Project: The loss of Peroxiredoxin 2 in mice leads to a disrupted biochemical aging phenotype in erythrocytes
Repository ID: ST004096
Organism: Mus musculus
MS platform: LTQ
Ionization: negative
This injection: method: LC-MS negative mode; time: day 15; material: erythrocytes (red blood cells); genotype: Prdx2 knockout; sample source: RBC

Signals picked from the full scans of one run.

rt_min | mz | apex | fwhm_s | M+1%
4.75 | 685.9 | 9.5e2 | 2 | -
4.75 | 560.2 | 9.5e2 | 5 | -
4.75 | 435.8 | 9.5e2 | 3 | -
4.75 | 571.7 | 9.2e2 | 5 | -
4.76 | 592.1 | 2.3e3 | 4 | -
4.76 | 456.5 | 1.7e3 | 3 | -
4.76 | 446.3 | 1.7e3 | 4 | -
4.76 | 532.0 | 1.5e3 | 2 | -
4.76 | 433.3 | 1.2e3 | 9 | -
4.76 | 564.9 | 1.2e3 | 5 | -
4.76 | 485.6 | 1.1e3 | 6 | -
4.76 | 288.1 | 1.0e3 | 4 | -
4.76 | 480.4 | 9.8e2 | 3 | -
4.76 | 492.5 | 8.9e2 | 13 | -
4.77 | 344.1 | 1.4e3 | 4 | -
4.77 | 476.7 | 1.4e3 | 2 | -
4.77 | 415.6 | 1.4e3 | 1 | -
4.77 | 234.2 | 1.3e3 | 9 | -
4.77 | 385.5 | 1.2e3 | 12 | -
4.77 | 371.4 | 1.1e3 | 6 | -
4.77 | 512.8 | 1.0e3 | 5 | -
4.77 | 238.4 | 9.6e2 | 3 | -
4.77 | 514.6 | 8.9e2 | 6 | -
4.78 | 418.4 | 4.6e3 | 15 | -
4.78 | 266.4 | 4.6e3 | 2 | -
4.78 | 341.1 | 1.9e3 | 7 | -
4.78 | 373.3 | 1.8e3 | 5 | -
4.78 | 343.1 | 1.7e3 | 7 | -
4.78 | 338.5 | 1.6e3 | 6 | -
4.78 | 460.9 | 1.4e3 | 6 | -
4.78 | 543.1 | 1.3e3 | 2 | -
4.78 | 480.7 | 1.3e3 | 3 | -
4.78 | 561.3 | 1.2e3 | 2 | -
4.78 | 286.2 | 1.0e3 | 6 | -
4.78 | 530.4 | 1.0e3 | 9 | -
4.78 | 400.9 | 3.0e3 | 28 | -
4.78 | 310.3 | 2.9e3 | 5 | -
4.78 | 437.9 | 2.3e3 | 4 | -
4.78 | 345.0 | 2.1e3 | 5 | -
4.78 | 462.8 | 2.0e3 | 2 | -
4.78 | 474.7 | 1.6e3 | 10 | -
4.78 | 321.5 | 1.4e3 | 5 | -
4.78 | 459.6 | 1.3e3 | 6 | -
4.78 | 481.4 | 1.2e3 | 2 | -
4.78 | 503.6 | 1.0e3 | 2 | -
4.78 | 389.8 | 9.6e2 | 2 | -
4.78 | 258.2 | 9.5e2 | 5 | -
4.78 | 346.4 | 9.3e2 | 2 | -
4.79 | 296.2 | 2.8e3 | 3 | -
4.79 | 174.2 | 1.5e3 | 10 | -
4.79 | 438.8 | 1.1e3 | 4 | -
4.79 | 435.2 | 1.1e3 | 7 | -
4.79 | 566.4 | 1.1e3 | 3 | -
4.79 | 464.8 | 1.0e3 | 3 | -
4.79 | 499.7 | 9.5e2 | 14 | -
4.80 | 326.5 | 2.2e3 | 17 | -
4.80 | 398.5 | 2.0e3 | 6 | -
4.80 | 407.8 | 1.9e3 | 17 | -
4.80 | 376.2 | 1.7e3 | 2 | -
4.80 | 423.6 | 1.6e3 | 3 | -
4.80 | 357.8 | 1.2e3 | 4 | -
4.80 | 409.1 | 1.2e3 | 5 | -
4.80 | 512.4 | 1.1e3 | 5 | -
4.80 | 583.4 | 9.3e2 | 3 | -
4.81 | 309.0 | 2.5e3 | 5 | -
4.81 | 436.8 | 2.2e3 | 10 | 46
4.81 | 500.7 | 1.9e3 | 14 | -
4.81 | 350.5 | 1.8e3 | 17 | -
4.81 | 453.4 | 1.6e3 | 10 | -
4.81 | 408.5 | 1.4e3 | 6 | -
4.81 | 520.5 | 1.4e3 | 3 | -
4.81 | 486.5 | 1.3e3 | 4 | -
4.81 | 431.3 | 1.2e3 | 5 | -
4.81 | 369.1 | 1.2e3 | 1 | -
4.81 | 384.9 | 1.2e3 | 4 | -
4.81 | 367.1 | 1.1e3 | 4 | -
4.81 | 522.9 | 9.7e2 | 10 | -
4.81 | 416.2 | 1.6e3 | 4 | -
4.81 | 456.9 | 1.4e3 | 2 | -
4.81 | 619.0 | 1.3e3 | 4 | -
4.81 | 345.8 | 1.2e3 | 3 | -
4.81 | 634.5 | 1.1e3 | 4 | -
4.81 | 575.6 | 1.0e3 | 2 | -
4.82 | 379.9 | 6.3e3 | 2 | -
4.82 | 381.9 | 4.2e3 | 2 | -
4.82 | 441.6 | 3.1e3 | 2 | -
4.82 | 443.7 | 2.3e3 | 2 | -
4.82 | 342.4 | 1.7e3 | 4 | -
4.82 | 395.8 | 1.6e3 | 5 | -
4.82 | 356.1 | 1.5e3 | 3 | -
4.82 | 471.2 | 1.4e3 | 3 | -
4.82 | 383.7 | 1.3e3 | 3 | -
4.82 | 402.1 | 1.1e3 | 6 | -
4.82 | 597.6 | 1.1e3 | 3 | -
4.82 | 596.2 | 1.0e3 | 2 | -
4.82 | 348.9 | 9.1e2 | 9 | -
4.83 | 321.4 | 1.2e3 | 5 | -
4.84 | 440.5 | 4.8e3 | 29 | -
4.84 | 270.3 | 2.4e3 | 16 | -
4.84 | 367.5 | 1.5e3 | 6 | -
4.84 | 234.4 | 1.4e3 | 3 | -
4.84 | 323.2 | 1.3e3 | 2 | -
4.84 | 287.5 | 1.2e3 | 4 | -
4.84 | 475.7 | 1.2e3 | 2 | -
4.84 | 476.5 | 1.2e3 | 6 | -
4.84 | 450.4 | 1.2e3 | 4 | -
4.84 | 403.0 | 9.5e2 | 12 | -
4.84 | 563.4 | 9.3e2 | 5 | -
4.84 | 417.4 | 2.5e3 | 13 | -
4.84 | 156.2 | 2.3e3 | 16 | -
4.84 | 449.2 | 1.9e3 | 3 | -
4.84 | 506.8 | 1.8e3 | 5 | -
4.84 | 474.0 | 1.6e3 | 3 | -
4.84 | 431.9 | 1.3e3 | 3 | -
4.84 | 468.6 | 1.2e3 | 6 | -
4.84 | 386.6 | 1.0e3 | 5 | -
4.85 | 312.4 | 7.1e3 | 9 | -
4.85 | 266.4 | 5.8e3 | 2 | -
4.85 | 298.3 | 2.7e3 | 6 | -
4.85 | 513.8 | 1.2e3 | 5 | -
4.85 | 472.2 | 1.2e3 | 4 | -
4.85 | 432.8 | 1.2e3 | 2 | -
4.85 | 504.8 | 1.0e3 | 3 | -
4.85 | 423.3 | 9.4e2 | 4 | -
4.85 | 552.4 | 9.4e2 | 5 | -
4.86 | 238.2 | 4.2e3 | 2 | -
4.86 | 250.2 | 1.8e3 | 11 | -
4.86 | 523.9 | 1.5e3 | 5 | -
4.86 | 531.8 | 1.3e3 | 5 | -
4.86 | 458.1 | 1.0e3 | 6 | -
4.87 | 344.5 | 1.2e4 | 2 | -
4.87 | 343.5 | 6.2e3 | 2 | -
4.87 | 341.5 | 4.2e3 | 2 | -
4.87 | 342.5 | 3.7e3 | 3 | -
4.87 | 264.5 | 2.6e3 | 5 | -
4.87 | 409.5 | 1.7e3 | 7 | -
4.87 | 439.6 | 1.7e3 | 4 | -
4.87 | 405.6 | 1.6e3 | 4 | -
4.87 | 292.4 | 1.6e3 | 4 | -
4.87 | 337.4 | 1.1e3 | 3 | -
4.87 | 351.2 | 1.1e3 | 5 | -
4.87 | 451.2 | 1.1e3 | 2 | -
4.87 | 534.8 | 9.5e2 | 5 | -
4.87 | 536.1 | 9.5e2 | 4 | -
4.87 | 568.3 | 9.4e2 | 4 | -
4.87 | 170.2 | 2.7e3 | 5 | -
4.87 | 332.4 | 2.4e3 | 4 | -
4.87 | 335.6 | 2.2e3 | 3 | -
4.87 | 338.4 | 2.2e3 | 2 | -
4.87 | 340.4 | 2.2e3 | 3 | -
4.87 | 392.6 | 2.0e3 | 18 | -
4.87 | 339.3 | 1.9e3 | 4 | -
4.87 | 399.3 | 1.6e3 | 4 | -
4.87 | 435.6 | 1.5e3 | 3 | -
4.87 | 336.5 | 1.5e3 | 3 | -
4.87 | 474.8 | 1.1e3 | 3 | -
4.87 | 481.3 | 1.1e3 | 3 | -
4.87 | 535.5 | 1.0e3 | 7 | -
4.87 | 406.1 | 9.5e2 | 9 | -
4.88 | 328.5 | 2.9e3 | 5 | -
4.88 | 280.2 | 2.1e3 | 4 | -
4.88 | 327.3 | 2.1e3 | 4 | -
4.88 | 348.2 | 1.4e3 | 10 | -
4.88 | 458.8 | 1.2e3 | 9 | -
4.88 | 876.9 | 1.1e3 | 4 | -
4.89 | 516.3 | 2.0e3 | 3 | -
4.89 | 363.2 | 1.8e3 | 2 | -
4.89 | 308.4 | 1.3e3 | 17 | -
4.89 | 358.0 | 1.2e3 | 4 | -
4.89 | 352.4 | 1.0e3 | 5 | -
4.89 | 349.4 | 1.0e3 | 2 | -
4.89 | 323.5 | 9.3e2 | 4 | -
4.90 | 273.0 | 2.3e3 | 6 | -
4.90 | 447.3 | 1.3e3 | 4 | -
4.90 | 475.6 | 9.2e2 | 5 | -
4.91 | 424.4 | 1.4e3 | 3 | -
4.91 | 454.2 | 1.2e3 | 3 | -
4.91 | 545.4 | 1.2e3 | 4 | -
4.91 | 325.3 | 2.9e3 | 5 | -
4.91 | 542.2 | 2.6e3 | 3 | 55
4.91 | 417.0 | 2.2e3 | 10 | -
4.91 | 354.2 | 1.8e3 | 3 | -
4.91 | 414.9 | 1.5e3 | 8 | -
4.91 | 717.9 | 1.5e3 | 3 | -
4.91 | 385.4 | 1.2e3 | 7 | -
4.91 | 486.2 | 1.1e3 | 4 | -
4.91 | 590.3 | 1.1e3 | 6 | -
4.91 | 560.7 | 9.9e2 | 2 | -
4.92 | 395.3 | 3.1e3 | 3 | -
4.92 | 434.3 | 2.1e3 | 8 | -
4.92 | 259.0 | 2.1e3 | 4 | -
4.92 | 455.3 | 2.1e3 | 2 | -
4.92 | 421.4 | 2.0e3 | 3 | -
4.92 | 622.3 | 1.6e3 | 3 | -
4.92 | 625.3 | 1.6e3 | 4 | -
4.92 | 722.3 | 1.6e3 | 4 | -
4.92 | 307.2 | 1.5e3 | 6 | -
4.92 | 685.2 | 1.5e3 | 3 | -
4.92 | 414.4 | 1.4e3 | 8 | -
4.92 | 875.3 | 1.3e3 | 2 | -
4.92 | 260.3 | 1.3e3 | 3 | -
4.92 | 609.3 | 1.1e3 | 8 | -
4.92 | 589.5 | 9.4e2 | 6 | -
4.92 | 195.9 | 5.9e3 | 1 | -
4.92 | 315.1 | 5.8e3 | 1 | -
4.92 | 301.2 | 5.7e3 | 2 | -
4.92 | 274.4 | 4.3e3 | 4 | -
4.92 | 462.6 | 4.1e3 | 2 | -
4.92 | 118.2 | 3.4e3 | 4 | -
4.92 | 477.6 | 3.3e3 | 3 | -
4.92 | 224.1 | 3.3e3 | 2 | -
4.92 | 365.1 | 3.2e3 | 2 | -
4.92 | 350.8 | 3.2e3 | 2 | -
4.92 | 268.4 | 3.0e3 | 2 | -
4.92 | 221.2 | 3.0e3 | 5 | -
4.92 | 346.1 | 2.9e3 | 3 | -
4.92 | 403.9 | 2.7e3 | 3 | -
4.92 | 278.3 | 2.7e3 | 9 | -
4.92 | 324.3 | 2.6e3 | 2 | -
4.92 | 615.7 | 2.6e3 | 3 | -
4.92 | 353.1 | 2.5e3 | 10 | -
4.92 | 234.3 | 2.4e3 | 4 | -
4.92 | 502.3 | 2.3e3 | 7 | -
4.92 | 795.6 | 2.1e3 | 5 | -
4.92 | 402.0 | 2.1e3 | 3 | -
4.92 | 363.6 | 1.8e3 | 2 | -
4.92 | 482.7 | 1.6e3 | 5 | -
4.92 | 389.4 | 1.5e3 | 4 | -
4.92 | 422.5 | 1.5e3 | 3 | -
4.92 | 630.7 | 1.5e3 | 2 | -
4.92 | 849.8 | 1.5e3 | 4 | -
4.92 | 276.1 | 1.4e3 | 3 | -
4.92 | 391.2 | 1.4e3 | 5 | -
4.92 | 604.6 | 1.3e3 | 3 | 62
4.92 | 610.1 | 1.2e3 | 2 | -
4.92 | 653.5 | 1.1e3 | 5 | -
4.92 | 641.2 | 8.9e2 | 3 | -
4.93 | 235.3 | 1.1e4 | 3 | -
4.93 | 210.3 | 5.7e3 | 2 | -
4.93 | 491.3 | 3.7e3 | 2 | -
4.93 | 356.4 | 3.6e3 | 4 | -
4.93 | 412.9 | 3.2e3 | 2 | -
4.93 | 487.9 | 3.0e3 | 4 | -
4.93 | 524.6 | 2.8e3 | 4 | -
4.93 | 372.4 | 2.6e3 | 5 | -
4.93 | 446.6 | 2.6e3 | 3 | -
4.93 | 220.2 | 2.2e3 | 3 | -
4.93 | 397.3 | 2.0e3 | 4 | -
4.93 | 288.2 | 1.9e3 | 2 | -
4.93 | 651.3 | 1.5e3 | 4 | -
4.93 | 533.1 | 1.3e3 | 2 | -
4.93 | 368.5 | 1.3e3 | 4 | -
4.93 | 445.7 | 1.3e3 | 3 | -
4.93 | 540.6 | 1.2e3 | 5 | -
4.93 | 304.1 | 1.0e3 | 3 | -
4.93 | 596.9 | 9.7e2 | 4 | -
4.93 | 702.9 | 9.0e2 | 3 | -
4.94 | 266.3 | 6.8e3 | 2 | -
4.94 | 345.1 | 4.0e3 | 5 | -
4.94 | 370.6 | 3.5e3 | 3 | -
4.94 | 265.2 | 3.0e3 | 4 | -
4.94 | 275.0 | 2.7e3 | 4 | -
4.94 | 377.2 | 2.7e3 | 4 | -
4.94 | 396.9 | 2.7e3 | 4 | -
4.94 | 310.5 | 2.2e3 | 3 | -
4.94 | 501.6 | 2.2e3 | 3 | -
4.94 | 562.1 | 2.1e3 | 5 | -
4.94 | 216.2 | 1.9e3 | 3 | -
4.94 | 390.3 | 1.7e3 | 3 | -
4.94 | 110.2 | 1.7e3 | 3 | -
4.94 | 419.8 | 1.6e3 | 4 | -
4.94 | 627.4 | 1.2e3 | 4 | -
4.94 | 527.4 | 1.2e3 | 3 | -
4.94 | 691.1 | 1.0e3 | 4 | -
4.94 | 585.3 | 9.0e2 | 3 | -
4.95 | 376.2 | 6.1e3 | 2 | -
4.95 | 480.2 | 2.0e3 | 4 | -
4.95 | 860.2 | 1.4e3 | 3 | -
4.95 | 439.1 | 1.4e3 | 4 | -
4.95 | 664.2 | 1.4e3 | 4 | -
4.95 | 634.8 | 1.1e3 | 4 | -
4.95 | 583.3 | 9.7e2 | 7 | -
4.95 | 384.5 | 2.3e3 | 5 | -
4.95 | 592.5 | 1.2e3 | 4 | -
4.95 | 525.3 | 9.6e2 | 5 | -
4.95 | 548.4 | 9.6e2 | 5 | -
4.95 | 677.9 | 9.3e2 | 3 | -
4.96 | 242.8 | 9.2e3 | 6 | -
4.96 | 360.2 | 4.5e3 | 3 | -
4.96 | 268.4 | 2.7e3 | 3 | -
4.96 | 606.1 | 2.2e3 | 5 | -
4.96 | 540.2 | 2.1e3 | 2 | -
4.96 | 202.1 | 1.6e3 | 2 | -
4.96 | 442.8 | 1.6e3 | 9 | -
4.96 | 394.6 | 1.4e3 | 3 | -
4.96 | 247.9 | 1.0e3 | 3 | -
4.97 | 311.2 | 6.9e3 | 2 | -
4.97 | 217.1 | 2.4e3 | 13 | -
4.97 | 396.5 | 1.7e3 | 4 | -
4.97 | 434.5 | 1.7e3 | 3 | -
4.97 | 412.5 | 1.5e3 | 3 | -
4.97 | 341.8 | 1.1e3 | 3 | -
4.97 | 375.1 | 1.1e3 | 3 | -
4.97 | 346.4 | 9.3e2 | 4 | -
4.97 | 360.4 | 2.0e3 | 5 | -
4.97 | 468.3 | 1.6e3 | 3 | -
4.97 | 380.6 | 1.4e3 | 1 | -
4.97 | 386.0 | 1.3e3 | 2 | -
4.97 | 388.9 | 1.1e3 | 4 | -
4.97 | 694.2 | 1.1e3 | 3 | -
4.97 | 504.5 | 9.8e2 | 4 | -
4.97 | 618.4 | 9.7e2 | 3 | -
4.98 | 440.7 | 2.3e3 | 5 | -
4.98 | 430.0 | 2.1e3 | 4 | -
4.98 | 362.6 | 1.9e3 | 4 | -
4.98 | 290.2 | 1.6e3 | 2 | -
4.98 | 348.4 | 1.2e3 | 4 | -
4.98 | 404.5 | 1.1e3 | 3 | -
4.98 | 546.3 | 1.0e3 | 3 | -
4.98 | 338.1 | 1.0e3 | 3 | -
4.98 | 427.2 | 1.0e3 | 3 | -
4.99 | 456.1 | 3.0e3 | 2 | -
4.99 | 439.9 | 1.9e3 | 3 | -
4.99 | 418.7 | 1.8e3 | 3 | -
4.99 | 287.5 | 1.7e3 | 2 | -
4.99 | 402.0 | 1.5e3 | 2 | -
4.99 | 448.5 | 1.5e3 | 4 | -
4.99 | 520.6 | 1.1e3 | 9 | -
4.99 | 510.9 | 1.0e3 | 4 | -
5.00 | 250.2 | 5.9e3 | 3 | -
5.00 | 308.7 | 2.5e3 | 3 | -
5.00 | 526.2 | 2.3e3 | 5 | -
5.00 | 457.4 | 1.6e3 | 3 | -
5.00 | 525.5 | 1.1e3 | 3 | -
5.00 | 369.0 | 1.1e3 | 2 | -
5.00 | 399.2 | 4.0e3 | 3 | -
5.00 | 447.8 | 1.7e3 | 4 | -
5.00 | 428.9 | 1.6e3 | 6 | -
5.00 | 585.9 | 1.1e3 | 4 | -
5.00 | 802.2 | 9.5e2 | 3 | -
5.01 | 327.3 | 8.8e3 | 2 | -
5.01 | 449.2 | 7.0e3 | 2 | 31
5.01 | 631.0 | 1.5e3 | 2 | 39
5.01 | 337.2 | 1.3e3 | 3 | -
5.02 | 266.4 | 9.1e3 | 2 | -
5.02 | 321.3 | 1.7e3 | 4 | -
5.02 | 834.5 | 1.5e3 | 4 | -
5.02 | 531.4 | 1.5e3 | 3 | -
5.02 | 304.3 | 1.3e3 | 8 | -
5.02 | 387.9 | 1.1e3 | 3 | -
5.02 | 378.3 | 9.6e2 | 4 | -
5.03 | 504.2 | 2.9e3 | 2 | 45
5.03 | 248.3 | 2.2e3 | 3 | -
5.04 | 350.1 | 1.7e3 | 3 | -
5.04 | 468.3 | 1.7e3 | 2 | -
5.04 | 288.1 | 1.0e3 | 4 | -
5.04 | 462.9 | 9.7e2 | 3 | -
5.05 | 228.3 | 5.3e3 | 5 | -
5.05 | 270.4 | 2.1e3 | 7 | -
5.05 | 528.6 | 9.9e2 | 4 | -
5.05 | 519.3 | 9.6e2 | 3 | -
5.05 | 495.7 | 9.5e2 | 6 | -
5.06 | 261.1 | 5.4e3 | 2 | -
5.06 | 403.2 | 3.9e3 | 3 | -
5.06 | 576.3 | 2.0e3 | 3 | -
5.06 | 411.2 | 1.7e3 | 5 | -
5.06 | 460.9 | 1.4e3 | 3 | -
5.06 | 758.3 | 1.4e3 | 2 | 72
5.06 | 580.3 | 1.0e3 | 3 | -
5.06 | 556.3 | 9.8e2 | 4 | -
5.06 | 298.4 | 9.2e3 | 3 | -
5.06 | 466.2 | 1.8e3 | 4 | -
5.06 | 490.6 | 1.7e3 | 4 | -
5.06 | 456.7 | 1.3e3 | 5 | -
5.07 | 449.2 | 8.9e3 | 2 | -
5.07 | 510.2 | 7.0e3 | 2 | 29
5.07 | 221.2 | 5.1e3 | 2 | -
5.07 | 428.5 | 2.7e3 | 2 | -
5.07 | 251.4 | 2.5e3 | 2 | -
5.07 | 397.3 | 1.9e3 | 4 | -
5.07 | 370.3 | 1.7e3 | 5 | -
5.07 | 476.3 | 1.7e3 | 3 | 46
5.07 | 454.3 | 1.6e3 | 4 | -
5.07 | 451.3 | 1.6e3 | 4 | -
5.07 | 544.3 | 1.5e3 | 6 | -
5.07 | 563.3 | 1.4e3 | 4 | -
5.07 | 822.2 | 1.4e3 | 7 | -
5.07 | 480.3 | 1.4e3 | 4 | -
5.07 | 375.6 | 1.0e3 | 5 | -
5.07 | 571.2 | 1.0e3 | 6 | -
5.07 | 492.7 | 9.6e2 | 2 | -
5.07 | 522.5 | 9.0e2 | 6 | -
5.08 | 311.3 | 9.7e3 | 2 | -
5.08 | 267.3 | 8.1e3 | 3 | -
5.08 | 384.7 | 2.5e3 | 3 | -
5.08 | 834.0 | 2.3e3 | 4 | -
5.08 | 371.0 | 2.0e3 | 3 | -
5.08 | 557.5 | 1.4e3 | 5 | -
5.08 | 453.4 | 1.4e3 | 6 | -
5.08 | 489.4 | 1.2e3 | 2 | -
